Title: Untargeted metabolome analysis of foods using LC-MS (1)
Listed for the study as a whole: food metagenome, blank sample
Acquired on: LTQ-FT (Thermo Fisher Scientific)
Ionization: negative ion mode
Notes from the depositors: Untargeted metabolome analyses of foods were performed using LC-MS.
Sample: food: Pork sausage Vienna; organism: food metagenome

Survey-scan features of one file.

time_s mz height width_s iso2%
3560 269.176 3.5e3 20 -
3569 636.220 3.6e3 17 -
3572 558.333 6.4e3 467 -
3580 384.239 1.1e4 17 -
3583 492.177 2.9e3 31 -
3601 612.388 2.8e3 379 -
3601 916.320 2.6e3 34 -
3603 771.251 2.7e3 23 -
3621 313.119 9.3e3 23 -
3626 604.327 3.5e3 20 -
3632 420.193 3.1e3 20 -
3635 929.373 2.8e3 14 -
3637 272.129 8.7e3 8 -
3637 327.135 4.8e3 17 -
3643 629.261 4.6e3 17 -
3646 272.129 2.9e4 11 -
3657 384.239 8.4e3 17 -
3660 464.302 1.5e4 20 -
3677 1249.228 2.7e3 26 -
3694 331.249 2.5e4 20 -
3705 316.119 6.1e3 19 -
3705 771.251 3.9e3 17 -
3708 668.386 1.1e4 19 7
3708 384.239 8.9e3 11 -
3708 622.381 5.5e3 16 -
3719 849.429 3.2e3 13 -
3721 929.372 3.6e3 16 -
3721 420.193 2.8e3 19 -
3732 313.119 1.3e4 22 -
3732 478.198 6.8e3 19 -
3732 269.130 4.6e3 19 -
3738 261.153 4.9e3 30 -
3749 629.261 1.6e4 20 7
3760 242.176 5.0e3 14 -
3763 1278.610 4.2e3 17 28
3801 909.881 3.3e3 18 -
3804 1148.547 9.8e3 15 18
3804 613.230 2.8e3 29 -
3807 341.109 4.6e3 12 -
3836 1132.551 1.0e4 17 23
3845 475.291 3.7e3 26 -
3854 1125.534 3.8e3 18 20
3860 929.471 4.4e3 20 -
3860 1236.563 4.1e3 17 23
3863 329.233 2.7e3 26 -
3868 341.109 2.8e3 20 -
3877 784.347 4.0e3 15 -
3891 1220.568 9.2e3 20 23
3897 446.291 5.4e3 20 -
3900 913.477 6.8e3 17 11
3917 1204.573 3.0e4 17 22
3933 773.267 2.8e3 20 -
3939 581.241 2.9e3 22 -
3942 987.518 7.5e3 19 16
3955 629.261 4.8e3 19 -
3973 329.233 1.7e4 50 -
3973 549.167 2.8e3 15 -
3976 341.109 6.2e3 10 -
3976 941.436 2.7e3 10 -
3981 280.983 2.6e3 34 -
3984 599.308 5.1e3 81 -
3986 327.218 3.6e3 18 -
3989 275.168 6.3e3 41 -
3994 298.145 3.7e3 21 -
3999 1246.584 2.7e3 16 -
4001 685.408 2.7e3 21 -
4010 285.126 7.5e3 21 -
4017 329.233 6.5e3 31 -
4022 341.109 3.4e3 12 -
4025 594.378 2.9e3 210 -
4035 341.109 1.9e4 18 -
4035 699.245 9.3e3 23 -
4035 387.114 4.4e3 18 -
4040 453.286 1.9e4 18 -
4040 407.280 1.4e4 18 -
4043 941.436 7.7e3 23 -
4043 503.162 6.9e3 18 -
4043 377.086 6.3e3 23 -
4043 549.168 6.3e3 20 -
4043 539.139 3.4e3 18 -
4045 700.248 2.8e3 25 -
4048 629.261 1.8e4 31 7
4063 957.507 2.6e3 16 -
4073 1167.547 3.2e3 18 -
4078 611.251 2.7e3 23 -
4081 329.233 5.6e3 35 -
4083 597.236 2.6e3 56 -
4089 683.437 3.0e3 18 -
4094 599.308 7.7e3 60 -
4099 599.302 5.5e3 307 -
4101 518.092 2.7e3 44 -
4103 1185.471 6.9e3 19 28
4103 1201.438 5.2e3 19 32
4103 1098.620 5.2e3 24 -
4103 285.125 3.2e3 21 -
4103 665.194 2.8e3 21 -
4106 537.251 2.4e4 24 6
4106 1163.442 9.5e3 17 29
4106 1080.540 6.6e3 14 -
4106 603.222 5.4e3 26 -
